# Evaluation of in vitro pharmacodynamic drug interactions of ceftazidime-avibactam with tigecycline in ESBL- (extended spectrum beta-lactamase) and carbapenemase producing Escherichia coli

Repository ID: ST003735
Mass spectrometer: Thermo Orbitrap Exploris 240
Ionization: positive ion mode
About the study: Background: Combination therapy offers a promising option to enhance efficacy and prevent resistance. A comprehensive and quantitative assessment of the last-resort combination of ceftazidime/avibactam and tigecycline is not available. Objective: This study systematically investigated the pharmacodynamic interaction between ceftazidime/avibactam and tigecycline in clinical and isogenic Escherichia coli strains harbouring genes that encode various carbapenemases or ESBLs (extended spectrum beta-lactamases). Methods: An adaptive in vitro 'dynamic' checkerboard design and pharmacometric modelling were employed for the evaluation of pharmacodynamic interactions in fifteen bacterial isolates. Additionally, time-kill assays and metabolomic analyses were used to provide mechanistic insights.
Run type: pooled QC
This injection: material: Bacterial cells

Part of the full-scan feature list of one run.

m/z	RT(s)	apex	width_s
473.2752	115	2.6e6	11
463.2885	115	2.1e6	14
317.1339	115	2.0e6	16
302.1132	115	2.0e6	6
691.4493	115	9.9e5	8
492.2894	115	8.3e5	31
315.2104	115	7.4e5	20
568.3333	115	5.7e5	14
245.1494	116	5.1e6	14
340.1863	116	3.9e6	17
227.1025	116	3.4e6	8
317.2259	116	3.0e6	40
487.3120	116	1.7e6	9
360.2125	116	1.6e6	90
784.5531	116	1.5e6	18
507.2421	116	1.3e6	7
378.2384	116	1.0e6	9
590.3291	116	9.1e5	14
434.2393	116	5.8e5	7
521.2964	116	5.7e5	12
562.2502	116	5.5e5	4
584.3645	117	4.8e6	8
471.2444	117	2.7e6	20
782.5370	117	1.7e6	19
582.3124	117	1.1e6	10
473.2964	117	1.1e6	10
469.2288	117	8.2e5	7
684.4356	117	6.2e5	9
558.3490	117	6.2e5	11
251.1406	117	5.8e5	13
175.0864	118	8.1e5	6
681.4169	119	1.0e6	10
201.1595	119	6.7e5	7
510.3278	120	1.4e6	40
346.1428	120	6.9e5	15
399.2598	121	1.2e6	37
298.1757	121	1.1e6	8
341.1896	121	8.6e5	13
251.1419	121	7.6e5	17
472.2478	121	5.8e5	19
324.2026	121	5.6e5	10
440.1811	122	1.6e6	9
273.1266	123	1.3e6	9
97.0759	123	8.7e5	5
606.3868	123	8.2e5	12
226.1184	123	8.1e5	7
305.1703	123	8.1e5	19
344.2375	123	8.0e5	13
339.1660	123	7.5e5	16
371.2072	123	6.5e5	8
679.4370	123	6.3e5	12
390.1769	123	6.1e5	7
87.0996	123	6.1e5	7
671.4693	124	4.5e6	12
366.2358	124	3.7e6	11
344.2405	124	1.9e6	12
117.0738	124	1.7e6	27
323.1388	124	1.6e6	5
622.4164	124	1.3e6	16
314.1709	124	1.2e6	14
594.3965	125	6.3e6	11
588.4322	125	4.6e6	12
659.4693	125	4.4e6	12
382.2099	125	2.7e6	11
719.4688	125	1.2e6	7
76.3894	125	6.6e5	7
675.4643	125	5.7e5	11
709.4822	126	3.1e6	7
293.1129	126	2.7e6	7
165.1021	126	1.3e6	12
725.4560	126	8.6e5	6
86.0641	127	6.6e5	7
574.4169	127	4.5e6	10
185.1647	127	3.2e6	11
345.2512	127	2.7e6	9
86.0948	127	2.4e6	14
130.0860	127	1.0e6	140
326.2433	127	9.0e5	9
200.1837	127	8.8e5	12
367.2392	127	8.5e5	9
281.1761	127	5.8e5	9
352.1320	127	5.6e5	11
212.1028	128	1.3e6	5
247.1109	128	9.5e5	8
87.0996	128	6.4e5	19
371.1598	128	5.4e5	7
707.4664	129	1.5e6	9
170.0810	129	1.5e6	8
419.1808	129	1.2e6	9
380.1942	129	1.2e6	14
269.1857	129	8.1e5	10
623.4199	129	5.9e5	9
70.0650	131	3.6e6	94
90.0548	131	2.3e6	113
215.1024	131	1.1e6	12
392.1812	132	3.3e6	11
343.2357	132	2.7e6	8
211.1439	132	2.7e6	27
70.0638	132	2.5e6	12
183.1490	132	1.6e6	12
306.1443	132	1.5e6	11
102.1024	132	1.4e6	6
277.1216	132	1.3e6	10
279.1336	132	1.1e6	16
369.2129	132	9.2e5	11
337.1948	132	8.9e5	23
85.5602	132	6.5e5	10
279.1579	132	5.4e5	10
408.2488	133	2.1e6	10
364.2202	133	1.5e6	12
130.0497	133	1.4e6	118
456.2336	133	1.1e6	12
279.1800	133	1.1e6	7
705.4510	133	6.5e5	9
144.0653	133	5.9e5	41
347.1594	133	5.5e5	9
365.2066	133	5.5e5	18
669.4533	134	3.8e6	12
120.0806	134	3.4e6	12
657.4535	134	3.3e6	11
592.3810	134	1.5e6	12
570.3852	134	1.4e6	10
323.1387	134	1.1e6	7
470.2968	134	9.6e5	52
712.4115	134	7.4e5	8
309.1805	134	5.7e5	10
289.1543	135	4.6e6	7
219.0795	135	1.2e6	7
601.3433	135	1.1e6	20
123.0915	135	7.3e5	13
280.1673	135	7.0e5	7
673.4480	135	6.4e5	9
497.2421	135	5.9e5	7
271.1649	136	1.3e6	9
649.3431	136	1.1e6	8
374.2283	136	9.4e5	58
557.3327	136	7.1e5	5
768.5216	137	1.1e6	9
410.1707	137	1.0e6	9
289.1390	137	9.9e5	6
231.1764	137	8.3e5	27
233.1741	137	8.1e5	14
224.0915	137	6.7e5	6
171.0762	137	6.5e5	8
780.5214	137	6.3e5	11
251.1412	138	1.2e6	22
231.1626	138	1.1e6	25
135.0915	138	1.0e6	8
229.1467	138	6.8e5	16
132.1017	139	5.6e6	23
482.2967	139	1.4e6	11
514.3228	140	1.9e6	29
60.0443	140	1.2e6	117
377.1451	140	1.1e6	7
599.3274	140	6.5e5	17
216.1421	140	6.2e5	17
331.1496	140	5.8e5	10
539.2854	140	5.6e5	11
259.1285	140	5.6e5	8
327.1909	140	5.4e5	23
139.0500	141	2.9e6	8
251.1572	141	9.5e5	30
449.2729	141	9.5e5	11
278.1212	141	5.5e5	14
755.5088	142	7.4e5	9
356.2650	142	5.6e5	12
505.3013	143	5.8e6	13
378.2382	143	1.0e6	10
677.4340	143	8.8e5	7
659.4324	143	6.6e5	30
553.2286	143	6.0e5	8
374.1706	143	5.6e5	15
277.1178	144	2.6e6	11
303.1911	144	8.8e5	8
754.5057	145	1.6e6	11
337.2230	145	9.2e5	21
604.3332	145	8.4e5	11
521.2964	145	8.3e5	8
245.2041	145	5.6e5	11
306.1081	146	1.9e6	7
288.0974	146	1.5e6	6
120.0806	146	1.4e6	7
245.2390	146	1.0e6	7
268.1037	146	1.0e6	6
245.1987	146	9.7e5	10
550.2861	147	1.9e6	6
698.3960	147	8.7e5	7
505.2285	147	7.1e5	19
615.3587	148	5.9e6	11
332.3307	148	3.9e6	183
572.4008	148	3.7e6	10
376.2227	148	3.5e6	10
199.1439	148	3.1e6	65
560.4009	148	2.5e6	20
199.1803	148	2.3e6	20
657.3959	148	1.7e6	17
360.1936	148	1.4e6	17
489.3640	148	1.4e6	10
305.1492	148	1.4e6	8
544.3333	148	1.3e6	24
61.2968	148	1.2e6	19
209.1282	148	1.1e6	18
525.3753	148	8.5e5	6
333.2211	148	8.2e5	53
323.1385	148	7.9e5	8
618.3486	148	7.8e5	9
621.3230	148	7.5e5	21
590.3540	148	6.3e5	19
246.1830	149	4.2e6	16
576.3957	149	1.1e6	12
426.3069	149	6.3e5	7
245.1786	150	3.2e6	19
358.2081	150	1.7e6	7
537.3752	150	1.5e6	6
562.3800	150	6.6e5	21
99.0915	151	4.7e6	5
245.1922	151	3.3e6	14
574.4169	152	1.6e6	13
245.2370	152	9.7e5	19
231.1772	152	8.0e5	22
153.1020	152	6.0e5	17
245.2011	152	5.5e5	19
558.3855	153	1.8e6	11
118.1225	153	1.7e6	7
566.3653	153	1.1e6	32
89.0418	153	9.3e5	6
477.2467	153	7.1e5	16
570.3488	153	6.3e5	23
376.1865	153	5.6e5	9
451.2311	153	5.5e5	6
227.1388	153	3.0e6	13
657.4543	153	1.9e6	14
461.2728	153	1.8e6	13
392.1925	153	1.2e6	7
580.3818	153	7.5e5	11
394.2445	153	6.0e5	7
851.5580	153	5.8e5	9
268.1289	154	3.6e6	9
251.1567	154	1.6e6	8
498.3278	154	6.2e5	16
435.2575	154	5.5e5	10
287.1598	155	1.8e6	40
94.0650	155	7.4e5	7
740.4902	156	2.4e6	11
251.1411	156	1.5e6	14
120.0806	156	1.2e6	12
641.4218	156	6.4e5	32
288.0975	156	5.9e5	7
137.0456	157	5.0e6	7
306.1080	157	1.2e6	6
132.1017	158	5.7e6	15
70.0650	158	3.8e6	71
766.5056	158	2.6e6	17
328.2124	158	1.3e6	18
366.1786	158	1.1e6	17
468.2446	158	1.1e6	13
258.1444	158	8.8e5	16
186.1023	158	7.0e5	7
677.4196	158	5.4e5	14
578.3652	159	3.4e6	22
441.2977	159	2.4e6	26
715.4221	159	1.2e6	17
644.4409	159	1.1e6	21
385.2804	159	9.6e5	10
87.0996	159	8.3e5	11
252.1473	160	3.5e6	35
169.1334	160	7.9e5	14
458.2322	160	5.8e5	11
293.1128	161	3.0e6	12
328.2326	161	1.5e6	10
579.3686	162	1.1e6	16
259.1108	162	6.9e5	11
627.3699	162	5.7e5	10
70.0638	163	2.6e6	18
457.2287	163	2.1e6	14
329.2199	163	1.8e6	14
183.1126	163	1.4e6	18
557.3730	163	7.8e5	23
115.0864	163	5.7e5	12
229.1181	164	5.2e6	15
643.4378	164	2.9e6	36
300.1549	164	1.6e6	19
405.1652	164	8.2e5	12
121.0758	164	5.6e5	8
521.2233	165	1.1e6	10
229.1470	165	8.8e5	32
556.3696	166	2.3e6	33
326.1706	166	1.6e6	18
254.1171	166	9.9e5	30
74.0599	166	9.6e5	51
228.4172	166	6.6e5	15
687.4095	166	6.5e5	8
163.1228	166	5.6e5	7
166.0721	167	1.1e6	7
279.1587	167	7.0e5	9
578.3177	167	6.9e5	13
251.1633	167	6.8e5	6
653.3853	167	6.4e5	16
180.1493	167	6.4e5	8
554.3173	167	5.7e5	14
360.1951	168	4.6e6	13
61.0395	168	1.1e6	7
647.3276	168	7.6e5	10
539.3179	169	1.1e6	17
594.3850	169	6.8e5	11
749.4061	170	1.1e6	8
280.1673	170	6.5e5	7
231.1583	170	6.1e5	24
325.1753	171	1.6e6	20
124.0391	171	1.5e6	13
280.1671	171	6.6e5	12
306.1080	172	1.7e6	7
558.3275	172	1.7e6	21
247.1187	172	1.5e6	16
156.1129	173	1.2e6	8
288.0976	173	9.4e5	7
183.1490	173	8.3e5	18
251.1415	174	1.6e6	31
231.1622	174	1.4e6	45
120.0806	175	2.0e6	15
253.1571	175	1.6e6	33
229.1469	175	1.1e6	32
164.0704	175	7.4e5	9
151.0864	175	5.8e5	8
554.2811	175	5.6e5	18
251.1589	176	1.5e6	13
721.3866	176	1.4e6	17
272.1389	176	6.8e5	12
701.4070	177	1.2e6	22
741.4280	177	1.0e6	10
251.1610	177	8.1e5	6
408.2488	178	6.0e6	11
251.1431	178	1.1e6	11
721.4481	178	7.7e5	10
219.1126	178	5.5e5	12
350.2070	179	5.0e6	12
235.1439	179	6.3e5	12
206.1173	179	6.2e5	10
719.4323	179	5.6e5	15
240.1016	179	5.7e6	11
644.3754	179	1.9e6	9
245.1282	179	9.8e5	10
265.1467	179	7.2e5	9
128.0704	179	6.4e5	45
493.2265	179	6.3e5	23
85.0758	180	1.4e6	8
229.1482	180	1.1e6	8
362.2106	180	1.0e6	10
699.3907	180	8.4e5	19
416.2152	180	8.2e5	9
658.3784	180	6.4e5	9
219.1490	180	6.2e5	11
624.3963	180	5.8e5	12
445.3015	181	2.3e6	13
378.2132	181	9.6e5	22
261.0900	182	3.5e6	18
622.3799	182	1.9e6	11
229.1630	182	1.1e6	5
735.3910	182	1.1e6	10
580.3699	182	9.3e5	10
513.2675	182	9.2e5	11
521.1726	182	7.6e5	10
635.4113	182	5.6e5	10
120.0806	183	3.4e6	11
285.1342	183	3.3e6	18
525.2700	183	2.7e6	14
209.1282	183	7.8e5	19
228.4182	183	6.2e5	14
319.2052	183	5.9e5	31
229.1481	184	1.0e6	5
607.3802	184	8.5e5	22
189.1020	184	5.8e5	10
556.3331	185	1.1e6	17
229.1604	186	1.2e6	26
287.1710	187	3.3e6	10
342.2131	187	1.3e6	13
396.1948	188	1.7e6	12
106.0497	188	9.7e5	11
453.2162	188	5.6e5	10
104.0527	189	1.0e6	7
132.1017	190	5.3e6	4
229.1476	190	1.6e6	19
429.2815	191	1.0e6	16
415.2547	191	1.5e6	70
233.1491	191	5.4e5	51
229.1618	192	1.4e6	36
227.1251	192	5.4e5	12
357.1652	193	1.0e6	13
487.3120	194	1.1e6	19
231.1584	195	7.4e5	28
619.3438	196	1.0e6	15
313.1542	198	8.1e5	11
413.2863	198	5.5e5	8
654.3476	198	5.5e5	15
305.1490	200	1.6e6	15
249.0901	200	1.3e6	17
84.0806	200	6.3e5	15
556.3696	201	2.8e6	17
229.1483	201	1.4e6	12
120.0806	201	1.3e6	13
